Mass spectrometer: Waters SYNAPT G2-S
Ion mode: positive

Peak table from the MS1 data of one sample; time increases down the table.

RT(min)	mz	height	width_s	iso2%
0.62	278.860	1.6e3	29	-
0.71	137.071	2.4e3	24	-
0.77	187.058	2.3e3	12	-
0.77	136.049	2.2e3	32	-
0.77	205.068	2.2e3	17	-
0.77	101.060	2.0e3	24	-
0.77	118.061	1.7e3	17	-
0.77	332.096	1.4e3	17	-
0.77	155.081	1.4e3	20	-
0.77	123.055	1.2e3	12	-
0.77	176.067	1.2e3	17	-
0.77	127.050	1.0e3	20	-
0.77	237.035	9.4e2	20	-
0.77	330.058	9.2e2	17	-
0.77	142.949	9.1e2	20	-
0.77	291.129	6.0e2	20	-
0.85	226.069	2.5e3	17	-
0.85	158.118	2.3e3	20	-
0.85	180.087	1.8e3	20	-
0.85	142.939	1.3e3	17	-
0.85	154.086	1.3e3	17	-
0.85	255.096	1.2e3	13	-
0.85	147.077	8.8e2	20	-
0.85	186.076	6.1e2	45	-
0.90	132.987	2.4e3	12	-
0.90	269.074	2.1e3	17	-
0.90	328.956	1.8e3	15	-
0.90	299.932	1.4e3	12	-
0.90	261.989	1.2e3	28	-
0.90	173.961	1.1e3	36	-
0.90	469.104	1.0e3	15	-
0.90	228.084	1.0e3	25	-
0.98	185.103	2.5e3	20	-
0.98	124.050	2.3e3	15	-
0.98	224.066	1.9e3	16	-
0.98	136.014	1.6e3	15	-
0.98	172.096	1.4e3	20	-
0.98	313.083	1.2e3	20	-
0.98	231.145	1.2e3	15	-
0.98	235.080	1.1e3	23	-
